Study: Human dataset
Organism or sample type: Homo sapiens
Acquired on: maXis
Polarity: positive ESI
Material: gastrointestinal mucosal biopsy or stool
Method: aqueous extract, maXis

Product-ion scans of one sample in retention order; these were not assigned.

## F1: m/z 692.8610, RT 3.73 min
110.072, 20; 115.085, 32; 120.078, 15; 129.102, 15; 138.063, 13; 155.080, 14; 159.086, 13; 171.112, 13; 183.142, 19; 186.090, 16; 198.119, 15; 203.101, 100; 204.105, 20; 205.109, 12; 213.156, 17; 226.119, 18; 235.117, 18; 239.106, 14; 240.134, 12; 268.163, 17; 283.135, 15; 300.116, 18; 318.127, 19; 365.193, 13; 368.213, 14; 445.261, 17; 450.246, 15; 502.281, 16; 506.757, 14; 540.002, 12; 583.302, 12; 591.814, 12; 602.018, 27; 607.802, 17; 608.314, 17; 622.024, 17

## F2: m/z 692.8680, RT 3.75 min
101.072, 8; 127.088, 12; 155.082, 12; 159.082, 12; 172.107, 8; 173.091, 9; 185.094, 9; 203.104, 100; 213.088, 11; 226.120, 17; 229.154, 8; 235.116, 8; 243.130, 7; 268.167, 7; 283.145, 7; 285.191, 9; 300.121, 8; 304.167, 8; 308.156, 9; 318.128, 8; 348.201, 9; 364.201, 7; 379.200, 7; 413.742, 7; 425.249, 7; 453.250, 8; 502.278, 8; 507.763, 7; 544.321, 10; 550.295, 8; 592.318, 8; 602.028, 8; 607.813, 9; 623.047, 8; 636.322, 8; 672.371, 9

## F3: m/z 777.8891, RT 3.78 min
129.102, 26; 133.060, 48; 143.119, 31; 147.079, 26; 155.081, 13; 171.077, 18; 171.113, 13; 173.090, 16; 181.060, 11; 187.072, 11; 187.109, 12; 199.070, 16; 201.086, 21; 209.095, 12; 213.089, 17; 217.085, 17; 226.117, 12; 227.067, 100; 244.092, 12; 245.077, 43; 258.108, 16; 270.107, 11; 286.106, 17; 288.122, 31; 298.100, 14; 299.116, 13; 301.147, 13; 316.115, 79; 317.118, 27; 366.214, 14; 373.135, 14; 387.150, 50; 486.219, 16; 487.222, 11; 511.168, 12; 696.877, 11

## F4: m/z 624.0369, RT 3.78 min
331.956, 1; 351.960, 1; 393.973, 2; 413.979, 1; 415.975, 1; 455.989, 2; 475.996, 3; 477.992, 4; 540.009, 11; 541.011, 1; 558.019, 4; 622.034, 100; 624.037, 2

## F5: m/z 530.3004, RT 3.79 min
110.071, 71; 120.083, 38; 129.103, 48; 136.075, 27; 138.064, 22; 143.114, 19; 150.066, 20; 159.073, 20; 166.058, 35; 167.094, 82; 173.092, 19; 173.129, 28; 177.104, 24; 178.062, 20; 183.112, 21; 186.127, 21; 187.105, 23; 195.089, 79; 200.140, 30; 204.133, 19; 217.097, 18; 221.104, 28; 222.093, 19; 223.155, 18; 228.135, 30; 229.136, 18; 237.131, 29; 239.114, 100; 240.119, 38; 326.208, 21; 334.156, 18; 350.174, 21; 352.200, 19; 357.194, 19; 466.243, 35; 467.245, 21

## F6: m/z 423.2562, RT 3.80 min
110.070, 11; 115.087, 17; 117.065, 28; 129.102, 44; 130.089, 16; 139.087, 10; 143.083, 10; 145.061, 22; 147.113, 48; 157.098, 25; 157.133, 17; 173.127, 75; 174.130, 9; 185.101, 14; 185.127, 26; 186.136, 9; 187.107, 16; 201.122, 100; 202.128, 14; 226.119, 15; 242.185, 13; 244.127, 15; 244.166, 9; 254.150, 16; 256.162, 18; 258.141, 11; 260.196, 22; 261.197, 9; 272.159, 90; 282.180, 12; 311.181, 11; 331.233, 20; 343.197, 22; 354.207, 9; 372.225, 10; 402.267, 17

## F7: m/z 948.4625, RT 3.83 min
102.055, 7; 129.104, 12; 130.047, 7; 133.060, 6; 143.115, 4; 169.097, 7; 187.071, 9; 189.086, 5; 190.084, 8; 215.103, 6; 217.080, 9; 218.090, 5; 227.065, 37; 228.066, 7; 229.062, 5; 245.076, 37; 258.108, 6; 286.098, 5; 288.118, 18; 298.100, 5; 298.132, 5; 301.149, 16; 302.158, 5; 304.112, 4; 316.113, 100; 317.116, 15; 357.177, 4; 387.149, 54; 388.151, 21; 405.158, 5; 411.180, 5; 473.227, 4; 486.219, 6; 502.180, 5; 700.322, 8; 814.384, 5

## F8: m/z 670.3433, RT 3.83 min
119.049, 10; 120.084, 9; 129.101, 9; 136.074, 17; 146.065, 8; 173.127, 26; 177.102, 9; 185.092, 11; 187.070, 7; 189.090, 9; 201.122, 11; 217.096, 9; 223.104, 7; 224.108, 10; 237.122, 100; 238.126, 15; 245.129, 7; 251.102, 7; 252.103, 9; 253.158, 7; 262.100, 8; 265.117, 34; 323.147, 7; 324.206, 8; 334.143, 19; 352.145, 12; 391.178, 8; 393.226, 8; 398.204, 12; 429.263, 7; 485.284, 7; 530.273, 8; 547.287, 7; 567.300, 9; 622.030, 26; 660.365, 12

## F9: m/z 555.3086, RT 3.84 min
101.073, 27; 102.055, 20; 105.069, 21; 110.072, 27; 129.101, 100; 131.080, 22; 136.076, 34; 141.066, 20; 155.078, 32; 159.077, 41; 169.095, 21; 169.133, 22; 170.102, 21; 180.114, 25; 185.125, 20; 185.166, 22; 186.126, 20; 187.071, 19; 200.138, 30; 201.125, 20; 215.138, 20; 226.126, 27; 237.131, 23; 241.148, 20; 246.116, 20; 258.105, 19; 268.133, 23; 270.136, 23; 274.123, 22; 309.194, 22; 327.201, 21; 337.201, 25; 341.174, 21; 363.193, 23; 435.199, 27; 484.232, 20

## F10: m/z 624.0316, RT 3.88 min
289.940, 1; 331.953, 2; 351.959, 1; 393.969, 3; 413.977, 2; 415.971, 2; 455.986, 3; 475.992, 3; 477.987, 4; 540.004, 13; 541.008, 2; 558.014, 4; 622.029, 100; 624.032, 2

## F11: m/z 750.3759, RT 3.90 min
110.070, 35; 129.101, 87; 132.080, 44; 147.078, 29; 169.094, 31; 205.095, 25; 205.117, 32; 214.090, 27; 217.093, 26; 228.134, 30; 243.110, 26; 244.131, 29; 245.166, 37; 259.103, 54; 262.117, 98; 274.122, 28; 285.155, 47; 298.140, 27; 319.144, 34; 330.175, 37; 342.178, 26; 347.205, 65; 375.195, 30; 376.182, 27; 387.212, 43; 404.224, 38; 432.215, 43; 461.251, 27; 478.248, 26; 546.277, 34; 547.272, 27; 603.299, 27; 605.304, 29; 704.364, 25; 729.940, 41; 750.374, 100

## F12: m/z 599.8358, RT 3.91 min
110.072, 32; 115.086, 21; 120.082, 30; 127.087, 44; 129.102, 65; 147.112, 26; 155.045, 24; 155.082, 75; 169.130, 59; 171.077, 25; 171.113, 22; 185.124, 21; 198.088, 26; 199.185, 27; 217.082, 57; 242.114, 33; 248.160, 100; 252.094, 33; 252.130, 28; 270.109, 21; 284.159, 23; 285.159, 22; 313.154, 25; 361.241, 32; 395.194, 40; 413.203, 82; 427.209, 26; 429.233, 22; 441.760, 22; 443.766, 29; 444.761, 25; 492.290, 84; 492.792, 45; 498.289, 22; 526.283, 30; 590.820, 29

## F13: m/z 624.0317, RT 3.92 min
331.952, 1; 351.959, 1; 393.969, 3; 413.974, 2; 415.971, 2; 455.985, 2; 475.992, 3; 477.988, 4; 540.005, 11; 541.008, 1; 558.015, 4; 622.029, 100; 624.031, 2

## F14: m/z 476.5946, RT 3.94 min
84.047, 16; 96.067, 12; 110.072, 19; 111.069, 12; 120.081, 18; 129.103, 100; 130.047, 14; 136.075, 12; 136.932, 13; 139.131, 12; 141.106, 15; 144.027, 13; 155.082, 12; 157.057, 13; 159.112, 18; 161.129, 12; 169.097, 28; 178.098, 12; 183.109, 27; 202.085, 17; 205.237, 14; 209.099, 14; 211.149, 20; 228.131, 12; 235.123, 12; 257.165, 12; 262.131, 12; 272.170, 18; 277.139, 13; 300.118, 17; 313.181, 12; 326.213, 12; 344.138, 15; 405.265, 12; 435.264, 12; 465.283, 16

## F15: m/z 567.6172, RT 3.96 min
110.069, 18; 119.048, 13; 120.078, 20; 129.066, 14; 129.101, 74; 130.048, 13; 136.075, 100; 137.079, 20; 148.059, 16; 169.098, 13; 170.118, 13; 173.127, 17; 187.107, 28; 197.127, 68; 205.134, 22; 209.092, 20; 213.089, 26; 213.163, 13; 215.100, 22; 215.139, 36; 216.101, 13; 222.160, 15; 240.131, 18; 244.130, 17; 249.162, 27; 251.102, 55; 252.103, 15; 276.127, 13; 279.096, 13; 284.122, 13; 343.188, 14; 378.164, 30; 443.230, 13; 469.239, 13; 506.266, 14; 507.252, 14

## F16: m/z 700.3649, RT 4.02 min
129.067, 22; 129.102, 95; 136.072, 22; 155.082, 50; 169.101, 37; 169.131, 52; 171.116, 21; 186.121, 100; 187.071, 24; 187.106, 21; 197.128, 28; 213.089, 50; 214.152, 32; 224.139, 21; 226.150, 23; 228.130, 25; 230.109, 22; 291.164, 34; 363.166, 25; 382.236, 22; 407.707, 22; 408.213, 23; 439.259, 35; 472.733, 21; 487.279, 29; 499.237, 22; 516.256, 55; 522.279, 21; 544.312, 63; 545.306, 48; 587.290, 46; 604.316, 29; 622.022, 27; 639.383, 27; 657.380, 30; 688.356, 25

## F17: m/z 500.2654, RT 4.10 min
110.069, 21; 120.080, 56; 129.102, 44; 130.088, 20; 131.085, 12; 132.079, 21; 136.075, 58; 137.076, 36; 138.090, 18; 141.103, 26; 152.053, 18; 183.110, 42; 184.116, 29; 190.106, 12; 201.124, 100; 202.126, 12; 204.133, 28; 215.146, 12; 219.114, 20; 224.107, 11; 229.121, 13; 240.135, 17; 242.197, 12; 251.109, 12; 265.082, 12; 265.160, 15; 275.203, 12; 283.144, 31; 284.148, 16; 311.136, 15; 340.154, 12; 342.200, 12; 370.652, 13; 382.202, 12; 397.737, 12; 480.776, 20

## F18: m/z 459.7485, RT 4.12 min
102.053, 21; 110.072, 64; 120.080, 57; 129.102, 41; 130.086, 33; 135.070, 25; 136.075, 100; 137.079, 24; 147.110, 22; 152.083, 18; 162.102, 38; 166.061, 28; 183.075, 19; 183.110, 20; 183.148, 19; 195.089, 18; 207.083, 28; 212.115, 22; 213.121, 20; 226.149, 19; 235.118, 39; 236.118, 32; 237.122, 71; 243.136, 27; 245.127, 18; 257.140, 23; 282.118, 19; 283.141, 36; 284.141, 25; 285.134, 31; 344.157, 18; 353.164, 18; 355.181, 22; 356.245, 18; 382.191, 31; 400.160, 23

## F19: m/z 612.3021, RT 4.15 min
101.070, 5; 110.071, 29; 120.080, 20; 129.102, 7; 130.087, 7; 136.075, 16; 147.112, 8; 162.103, 4; 166.060, 14; 174.089, 5; 192.101, 4; 193.097, 7; 200.102, 6; 207.122, 11; 217.133, 4; 225.096, 5; 235.118, 32; 237.123, 100; 238.126, 16; 246.180, 6; 257.139, 6; 265.118, 25; 282.117, 4; 285.131, 5; 353.156, 6; 363.698, 6; 370.182, 4; 382.185, 6; 400.159, 7; 407.214, 4; 497.212, 6; 498.213, 4; 516.748, 4; 582.266, 4; 589.266, 4; 589.325, 7

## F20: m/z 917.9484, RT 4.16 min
101.069, 16; 110.072, 20; 120.082, 18; 129.102, 17; 138.053, 17; 147.074, 15; 166.061, 15; 169.099, 16; 207.123, 35; 235.121, 39; 237.122, 100; 246.180, 18; 265.120, 52; 266.123, 15; 357.222, 16; 382.185, 17; 411.165, 15; 412.180, 29; 413.182, 24; 440.188, 23; 445.272, 15; 479.209, 18; 497.207, 17; 532.308, 18; 589.328, 18; 589.772, 15; 622.024, 15; 663.330, 15; 711.856, 41; 712.357, 55; 712.863, 21; 785.382, 27; 785.899, 18; 795.364, 27; 844.380, 16; 917.945, 81

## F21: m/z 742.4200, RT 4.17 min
101.072, 20; 129.101, 94; 171.112, 26; 183.108, 18; 183.150, 20; 184.117, 18; 187.104, 21; 199.105, 18; 201.122, 77; 205.116, 56; 226.117, 100; 226.150, 21; 228.168, 48; 229.118, 95; 230.123, 28; 312.191, 21; 325.186, 40; 412.225, 20; 425.294, 18; 469.764, 22; 482.251, 20; 495.264, 24; 513.266, 23; 517.304, 26; 517.807, 34; 526.312, 45; 526.811, 25; 540.298, 19; 552.347, 33; 575.843, 32; 576.345, 26; 576.845, 18; 640.362, 52; 640.867, 42; 690.396, 20; 740.426, 25

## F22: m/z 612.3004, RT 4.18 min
110.071, 49; 120.081, 53; 129.104, 12; 130.085, 15; 136.075, 15; 147.109, 11; 159.115, 10; 166.061, 9; 174.089, 11; 185.092, 12; 193.096, 11; 197.129, 12; 207.120, 12; 213.084, 11; 226.150, 12; 229.122, 10; 231.093, 12; 235.117, 15; 237.123, 100; 238.123, 14; 265.117, 29; 282.151, 10; 283.141, 12; 283.179, 10; 365.193, 11; 382.188, 17; 467.710, 9; 476.717, 9; 486.238, 10; 497.217, 11; 540.777, 13; 557.303, 10; 572.275, 12; 589.264, 10; 589.328, 13; 589.785, 13

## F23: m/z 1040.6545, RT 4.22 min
115.047, 19; 127.086, 20; 129.101, 72; 130.048, 30; 130.105, 19; 136.035, 19; 136.075, 100; 155.081, 26; 156.075, 17; 157.061, 23; 169.130, 35; 173.099, 19; 173.131, 19; 175.072, 51; 203.065, 34; 213.090, 17; 219.110, 23; 237.132, 17; 240.133, 47; 251.046, 18; 273.117, 24; 298.137, 17; 372.146, 18; 433.143, 19; 622.028, 21; 743.748, 19; 843.366, 17; 1018.837, 21; 1021.660, 16; 1025.520, 19; 1030.826, 21; 1037.429, 17; 1037.625, 24; 1038.000, 23; 1038.997, 22; 1040.646, 73

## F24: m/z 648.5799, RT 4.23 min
110.072, 42; 120.081, 27; 126.054, 18; 129.102, 28; 155.081, 26; 157.133, 99; 158.134, 23; 159.091, 26; 167.115, 17; 185.092, 34; 185.128, 100; 186.129, 24; 188.070, 48; 195.086, 33; 207.127, 27; 212.103, 17; 213.087, 50; 217.133, 19; 237.130, 18; 245.091, 27; 264.129, 17; 274.125, 18; 285.204, 18; 292.153, 28; 315.143, 18; 316.122, 21; 367.232, 18; 381.172, 20; 387.182, 21; 401.181, 32; 413.168, 19; 438.197, 17; 445.201, 21; 493.717, 19; 496.262, 18; 567.240, 38

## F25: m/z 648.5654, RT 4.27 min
110.069, 29; 115.083, 20; 120.076, 22; 129.099, 100; 144.055, 17; 147.112, 22; 155.076, 19; 159.085, 21; 169.093, 26; 169.131, 28; 185.089, 23; 185.122, 19; 187.068, 27; 187.102, 32; 213.080, 26; 215.131, 29; 216.140, 18; 230.163, 17; 233.096, 18; 237.117, 17; 256.130, 17; 284.113, 19; 318.089, 25; 341.152, 27; 387.235, 19; 401.172, 19; 401.221, 17; 422.167, 17; 481.229, 17; 485.236, 20; 494.213, 18; 494.256, 20; 528.240, 19; 531.284, 18; 538.841, 18; 609.337, 17

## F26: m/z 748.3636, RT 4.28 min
110.069, 4; 115.084, 5; 127.083, 5; 155.078, 11; 172.104, 15; 185.088, 8; 197.123, 3; 203.098, 100; 204.100, 10; 213.082, 5; 225.119, 3; 226.113, 13; 235.113, 4; 283.084, 3; 283.133, 12; 284.135, 2; 300.111, 5; 304.171, 2; 318.122, 11; 332.163, 3; 340.154, 2; 361.190, 3; 379.193, 2; 389.180, 4; 396.215, 12; 397.214, 4; 445.247, 4; 502.263, 5; 506.751, 2; 507.246, 8; 544.308, 3; 564.263, 12; 565.265, 5; 601.330, 4; 730.369, 8; 731.370, 3

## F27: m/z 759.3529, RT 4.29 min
115.085, 6; 129.101, 7; 155.075, 10; 172.103, 15; 185.088, 12; 197.123, 5; 203.098, 100; 204.099, 9; 213.081, 6; 225.079, 11; 226.114, 10; 283.132, 15; 318.121, 18; 340.099, 9; 342.148, 8; 396.215, 16; 411.138, 22; 445.207, 21; 445.707, 10; 459.204, 20; 459.707, 20; 501.747, 7; 507.239, 8; 510.201, 8; 515.740, 18; 516.244, 9; 564.262, 14; 565.270, 13; 586.241, 14; 647.808, 5; 658.309, 26; 658.811, 22; 659.309, 8; 661.315, 6; 750.847, 5; 759.355, 27

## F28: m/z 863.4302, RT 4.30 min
142.103, 19; 145.093, 24; 173.123, 100; 183.145, 51; 184.104, 38; 200.130, 20; 201.118, 80; 211.139, 21; 212.131, 23; 215.110, 23; 216.092, 21; 226.078, 21; 227.094, 33; 243.106, 33; 244.122, 21; 258.097, 33; 272.154, 40; 300.146, 20; 307.135, 19; 325.180, 45; 355.101, 18; 358.178, 19; 373.195, 48; 453.234, 34; 503.241, 26; 524.302, 23; 533.256, 19; 552.308, 19; 555.239, 25; 606.309, 19; 623.321, 21; 623.353, 22; 767.859, 19; 776.371, 21; 843.066, 19; 844.261, 22

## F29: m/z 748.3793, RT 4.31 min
110.071, 4; 115.086, 3; 116.070, 3; 127.087, 6; 155.080, 7; 172.108, 13; 185.091, 7; 197.128, 3; 203.102, 100; 204.104, 10; 212.138, 2; 213.086, 6; 225.124, 3; 226.118, 10; 235.117, 4; 241.081, 2; 251.146, 3; 283.089, 3; 283.138, 11; 300.120, 3; 318.129, 10; 340.164, 2; 351.202, 3; 379.198, 2; 389.187, 5; 396.224, 13; 397.224, 3; 445.255, 4; 502.275, 6; 507.258, 7; 544.321, 4; 564.275, 11; 565.278, 3; 601.343, 3; 730.388, 5; 731.388, 4

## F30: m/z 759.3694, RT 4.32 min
129.104, 18; 167.079, 16; 171.081, 15; 172.108, 24; 185.090, 27; 197.130, 16; 203.102, 100; 225.083, 15; 226.117, 17; 283.136, 18; 318.127, 21; 340.110, 14; 342.156, 18; 344.184, 15; 396.220, 15; 411.144, 19; 426.218, 16; 437.218, 15; 445.213, 14; 445.718, 23; 459.212, 44; 459.718, 23; 495.241, 14; 502.238, 15; 510.216, 26; 515.753, 20; 516.754, 17; 564.271, 17; 586.261, 35; 588.263, 14; 600.801, 15; 622.021, 14; 641.338, 14; 658.322, 37; 658.824, 20; 759.375, 53

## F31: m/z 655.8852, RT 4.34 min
129.101, 39; 130.085, 12; 136.076, 14; 143.118, 10; 155.112, 12; 173.128, 11; 183.146, 13; 213.086, 11; 226.154, 17; 228.134, 19; 242.188, 21; 262.139, 24; 266.152, 12; 270.178, 15; 284.161, 21; 285.164, 13; 294.145, 58; 295.144, 21; 299.205, 17; 312.153, 100; 313.154, 17; 327.199, 17; 341.210, 10; 355.195, 28; 383.192, 61; 384.195, 25; 414.233, 10; 432.246, 28; 451.298, 11; 454.266, 12; 464.800, 20; 469.311, 27; 482.257, 20; 540.378, 12; 560.338, 20; 655.893, 50

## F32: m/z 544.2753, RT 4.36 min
103.055, 19; 110.073, 36; 120.080, 78; 129.101, 71; 130.087, 62; 136.077, 27; 147.113, 37; 158.098, 33; 171.113, 31; 173.129, 35; 176.086, 20; 181.096, 28; 185.091, 24; 186.092, 33; 199.109, 29; 201.120, 25; 203.117, 99; 207.115, 33; 212.139, 19; 230.148, 22; 231.112, 26; 238.120, 19; 245.127, 25; 248.158, 77; 249.161, 19; 267.114, 100; 271.152, 21; 282.144, 21; 344.194, 51; 346.171, 19; 349.202, 19; 359.193, 35; 410.236, 23; 446.256, 57; 447.262, 38; 461.185, 19

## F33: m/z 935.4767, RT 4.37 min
127.086, 28; 129.100, 20; 147.075, 19; 155.082, 27; 169.095, 17; 183.153, 25; 189.089, 21; 204.084, 22; 213.088, 22; 217.082, 39; 226.155, 48; 254.148, 42; 256.168, 22; 314.134, 19; 325.223, 33; 326.149, 22; 338.168, 18; 353.216, 100; 371.155, 18; 398.210, 18; 402.271, 28; 442.233, 24; 452.285, 18; 470.222, 31; 471.226, 27; 569.292, 23; 581.334, 37; 582.341, 19; 668.354, 18; 670.370, 21; 769.171, 18; 826.950, 29; 827.438, 32; 862.414, 33; 863.413, 18; 935.487, 25

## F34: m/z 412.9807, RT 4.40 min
110.071, 100; 111.074, 22; 129.103, 44; 130.063, 17; 141.101, 25; 143.082, 71; 147.109, 18; 167.159, 18; 173.127, 40; 178.130, 31; 185.093, 39; 187.107, 28; 191.084, 32; 201.121, 61; 213.085, 84; 223.150, 21; 226.155, 34; 232.105, 21; 233.138, 26; 234.121, 19; 239.116, 34; 244.161, 22; 246.120, 28; 246.184, 16; 251.149, 22; 253.114, 24; 265.164, 19; 266.147, 20; 268.172, 31; 274.124, 24; 301.184, 34; 312.148, 20; 313.201, 18; 348.168, 20; 367.170, 31; 400.248, 17

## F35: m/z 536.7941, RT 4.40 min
104.054, 14; 110.070, 17; 120.080, 33; 127.087, 21; 128.105, 14; 129.067, 12; 129.103, 100; 130.049, 13; 130.104, 20; 141.064, 14; 147.073, 14; 147.110, 11; 152.057, 12; 155.082, 12; 158.090, 24; 159.092, 17; 169.096, 15; 173.129, 34; 174.132, 14; 187.140, 25; 199.106, 20; 200.138, 34; 201.122, 75; 213.088, 12; 226.155, 22; 227.102, 48; 229.113, 31; 253.167, 13; 275.170, 22; 276.178, 12; 280.125, 14; 298.137, 11; 374.171, 32; 423.219, 11; 443.202, 14; 460.249, 29

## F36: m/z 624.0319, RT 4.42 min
289.943, 1; 331.953, 1; 393.969, 3; 413.975, 2; 415.971, 2; 455.985, 3; 475.991, 3; 477.988, 5; 540.004, 12; 541.006, 2; 558.014, 4; 622.029, 100; 624.033, 2

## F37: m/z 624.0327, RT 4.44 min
289.942, 1; 331.952, 2; 393.969, 3; 413.976, 2; 415.971, 2; 455.986, 3; 475.993, 3; 477.987, 5; 540.004, 12; 541.007, 1; 558.014, 4; 622.029, 100; 624.030, 2

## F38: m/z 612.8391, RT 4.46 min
120.081, 30; 129.102, 94; 141.100, 18; 147.113, 20; 151.087, 20; 165.101, 22; 171.108, 24; 173.125, 23; 185.057, 21; 185.088, 17; 186.089, 24; 187.144, 19; 201.118, 33; 203.101, 29; 209.088, 21; 213.086, 18; 214.093, 17; 215.140, 100; 217.077, 21; 226.082, 23; 226.120, 18; 227.101, 24; 232.098, 25; 235.081, 27; 241.081, 24; 276.134, 21; 312.174, 20; 328.140, 18; 373.143, 19; 374.162, 19; 384.217, 17; 386.199, 26; 401.222, 17; 472.281, 19; 589.862, 17; 611.324, 18

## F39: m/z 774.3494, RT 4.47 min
120.081, 44; 129.100, 48; 130.049, 34; 132.079, 21; 132.102, 19; 157.058, 21; 158.042, 20; 159.048, 19; 169.064, 19; 171.075, 24; 171.112, 21; 187.107, 48; 197.125, 18; 201.124, 21; 203.063, 18; 203.140, 18; 213.085, 19; 226.147, 20; 229.115, 20; 231.063, 64; 240.133, 28; 244.125, 20; 249.113, 18; 273.070, 67; 344.144, 20; 360.101, 31; 388.097, 100; 425.219, 22; 455.168, 17; 473.180, 43; 501.181, 78; 502.184, 23; 572.217, 54; 573.220, 18; 622.021, 31; 643.244, 19

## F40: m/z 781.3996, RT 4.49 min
120.080, 28; 129.100, 56; 130.049, 27; 136.074, 37; 143.082, 48; 147.077, 100; 159.076, 30; 169.096, 62; 173.091, 64; 185.091, 34; 199.110, 36; 214.117, 47; 218.112, 75; 226.117, 61; 244.163, 32; 257.159, 33; 285.154, 66; 311.173, 59; 327.166, 29; 328.193, 71; 331.157, 27; 356.189, 71; 427.231, 72; 453.235, 51; 475.743, 27; 485.255, 31; 498.267, 55; 499.253, 27; 524.279, 40; 536.283, 27; 569.302, 53; 570.303, 47; 596.307, 31; 625.320, 56; 640.337, 39; 641.357, 30
